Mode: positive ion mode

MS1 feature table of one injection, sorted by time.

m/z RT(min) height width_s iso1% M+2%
145.936 0.09 3.5e1 4 - -
145.933 0.22 4.8e1 15 - -
102.015 0.27 4.2e1 21 - -
158.003 0.30 7.5e1 5 - -
158.005 0.33 6.5e1 17 - -
143.962 0.41 4.3e1 38 - -
117.938 0.47 3.6e1 25 - -
102.014 0.57 3.3e1 17 - -
118.944 0.58 3.7e1 37 - -
158.004 0.60 5.9e1 12 - -
117.938 0.68 3.2e1 10 - -
146.167 0.69 1.1e2 4 - -
114.990 0.71 9.8e1 4 - -
151.952 0.71 8.8e1 3 - -
100.026 0.71 5.2e1 4 - -
224.993 0.71 4.7e1 4 - -
267.932 0.71 4.4e1 2 - -
107.960 0.71 3.4e1 4 - -
183.968 0.71 3.2e1 3 - -
125.988 0.72 1.1e2 4 - -
198.942 0.72 1.1e2 4 - -
151.037 0.72 8.8e1 4 - -
182.964 0.72 8.7e1 3 - -
214.915 0.72 6.7e1 3 - -
222.911 0.72 6.3e1 2 - -
265.933 0.72 5.9e1 2 - -
225.989 0.72 4.5e1 3 - -
268.944 0.72 4.4e1 3 - -
202.973 0.72 3.9e1 4 - -
105.005 0.72 3.3e1 4 - -
201.979 0.72 2.9e1 4 - -
200.975 0.73 1.1e2 4 - -
263.937 0.73 8.7e1 3 - -
153.952 0.73 4.9e1 4 - -
123.042 0.73 4.5e1 3 - -
133.001 0.73 3.5e1 3 - -
109.961 0.73 3.1e1 3 - -
115.089 0.74 9.2e1 2 - -
1122.473 0.78 9.7e1 2 - -
694.691 0.78 9.4e1 2 - -
1466.326 0.78 7.8e1 2 - -
862.606 0.79 1.1e2 3 - -
778.645 0.79 1.0e2 4 - -
210.887 0.79 6.0e1 3 - -
1376.367 0.79 6.0e1 2 - -
868.569 0.79 1.0e2 3 - -
1374.361 0.79 6.1e1 2 - -
184.076 0.84 1.1e2 2 - -
642.975 0.84 5.4e1 5 - -
176.894 0.84 4.0e1 2 - -
105.114 0.85 1.0e2 5 - -
102.056 0.86 1.1e2 4 - -
214.060 0.86 7.8e1 2 - -
127.042 0.86 4.9e1 4 - -
120.068 0.86 4.4e1 3 - -
176.106 0.87 1.1e2 3 - -
714.125 0.87 3.7e1 3 - -
249.039 0.88 3.3e1 4 - -
405.012 0.89 5.1e1 8 - -
442.971 0.90 3.4e1 3 - -
191.104 0.91 5.2e1 3 - -
265.019 0.92 4.9e1 7 - -
576.100 0.93 5.1e1 4 - -
432.172 0.93 2.8e1 3 - -
289.093 0.94 1.0e2 3 - -
476.168 0.94 9.5e1 4 - -
1146.239 0.94 8.9e1 2 - -
427.091 0.94 7.1e1 4 - -
598.154 0.94 6.1e1 3 - -
106.051 0.94 5.8e1 4 - -
133.062 0.94 5.1e1 4 - -
370.082 0.94 4.4e1 3 - -
225.017 0.94 4.1e1 3 - -
134.046 0.94 3.4e1 4 - -
109.030 0.94 3.4e1 4 - -
418.157 0.94 3.4e1 3 - -
558.089 0.94 3.4e1 3 - -
238.039 0.95 9.6e1 2 - -
176.112 0.95 8.3e1 3 - -
1162.201 0.95 6.7e1 2 - -
112.075 0.95 6.3e1 2 - -
189.041 0.95 6.3e1 6 - -
475.181 0.95 6.2e1 3 - -
157.017 0.95 5.4e1 4 - -
337.091 0.95 5.2e1 3 - -
184.031 0.95 4.8e1 2 - -
129.020 0.95 4.2e1 6 - -
367.081 0.95 4.1e1 4 - -
275.995 0.95 4.1e1 8 - -
197.050 0.95 3.8e1 3 - -
308.096 0.95 3.0e1 2 - -
277.106 0.95 3.0e1 3 - -
529.105 0.95 2.9e1 4 - -
143.034 0.95 2.9e1 8 - -
141.020 0.96 7.1e1 4 - -
396.033 0.96 4.7e1 6 - -
115.040 0.96 4.0e1 7 - -
230.993 0.96 8.5e1 11 - -
499.955 0.96 7.7e1 3 - -
397.045 0.96 7.2e1 7 - -
517.005 0.97 5.4e1 4 - -
405.020 1.01 3.7e1 4 - -
405.007 1.06 3.5e1 5 - -
230.988 1.12 4.7e1 5 - -
277.028 1.12 3.6e1 7 - -
381.069 1.15 2.9e1 3 - -
129.018 1.18 3.5e1 4 - -
124.041 1.18 6.2e1 4 - -
229.953 1.18 5.8e1 6 - -
175.121 1.18 4.7e1 9 - -
177.041 1.19 8.4e1 7 - -
256.084 1.19 5.9e1 5 - -
130.969 1.19 2.9e1 12 - -
477.960 1.25 1.1e2 3 - -
479.963 1.25 4.3e1 4 - -
398.000 1.25 3.9e1 2 - -
118.033 1.26 5.6e1 4 - -
162.077 1.28 2.9e1 4 - -
277.034 1.29 6.4e1 7 - -
348.070 1.29 4.3e1 3 - -
115.041 1.29 3.2e1 3 - -
205.033 1.30 3.1e1 4 - -
482.101 1.31 4.7e1 4 - -
113.965 1.33 7.7e1 26 - -
158.001 1.33 3.5e1 5 - -
128.953 1.34 5.2e1 11 - -
130.968 1.34 3.2e1 8 - -
158.963 1.39 7.2e1 20 - -
162.024 1.42 8.1e1 10 - -
104.054 1.42 3.0e1 6 - -
233.062 1.43 1.1e2 8 - -
133.033 1.43 7.6e1 6 - -
251.072 1.43 6.9e1 7 - -
308.521 1.43 3.7e1 6 - -
816.182 1.44 5.5e1 3 - -
415.962 1.44 5.3e1 7 - -
721.054 1.44 4.7e1 7 - -
315.992 1.44 3.0e1 4 - -
478.031 1.45 3.2e1 5 - -
340.083 1.45 1.0e2 10 - -
311.098 1.45 4.3e1 7 - -
335.001 1.46 3.6e1 7 - -
287.970 1.47 8.6e1 4 - -
706.095 1.47 4.4e1 5 - -
1079.078 1.49 7.1e1 3 - -
248.953 1.50 3.0e1 18 - -
412.960 1.51 3.6e1 5 - -
397.992 1.52 5.5e1 9 - -
626.004 1.53 4.1e1 8 - -
413.964 1.54 9.8e1 10 - -
1023.153 1.54 8.2e1 5 - -
366.989 1.55 3.5e1 4 - -
665.099 1.55 3.4e1 6 - -
664.111 1.56 8.8e1 5 - -
577.017 1.56 4.5e1 9 55 -
612.078 1.56 3.2e1 9 - -
567.047 1.56 4.8e1 8 - -
361.048 1.56 4.3e1 11 - -
335.005 1.56 3.9e1 4 - -
647.008 1.56 3.1e1 4 - -
1168.103 1.56 2.8e1 5 - -
362.039 1.57 3.3e1 8 - -
1104.074 1.58 3.0e1 13 - -
692.039 1.59 8.6e1 10 - -
661.094 1.59 5.6e1 6 - -
319.043 1.59 3.8e1 13 - -
790.035 1.59 3.5e1 12 - -
578.006 1.59 3.0e1 4 - -
320.044 1.60 4.4e1 14 - -
412.954 1.60 3.9e1 7 - -
809.061 1.60 3.1e1 6 - -
1412.137 1.60 2.8e1 5 - -
120.030 1.61 8.4e1 11 - -
889.029 1.61 5.9e1 3 - -
336.009 1.61 3.8e1 10 - -
1078.132 1.61 2.9e1 6 - -
695.040 1.62 5.9e1 8 - -
998.156 1.62 5.9e1 8 53 -
661.103 1.62 4.9e1 5 - -
695.052 1.62 6.5e1 5 - -
302.073 1.62 4.5e1 4 - -
757.038 1.62 4.1e1 6 - -
1051.070 1.62 4.1e1 8 - -
1411.130 1.62 3.7e1 5 - -
397.996 1.63 6.7e1 10 - -
302.068 1.63 5.1e1 14 - -
145.052 1.63 4.4e1 8 - -
451.029 1.63 3.5e1 12 - -
262.077 1.63 3.5e1 15 - -
362.043 1.63 3.2e1 3 - -
1102.086 1.64 6.3e1 5 44 -
694.041 1.64 6.1e1 11 - -
450.020 1.64 3.8e1 4 - -
1056.080 1.64 2.9e1 3 - -
454.996 1.65 3.1e1 8 - -
1104.051 1.65 3.1e1 6 - -
626.007 1.66 3.8e1 3 - -
304.046 1.67 8.5e1 22 - -
790.022 1.67 3.3e1 8 - -
298.012 1.72 3.2e1 5 - -
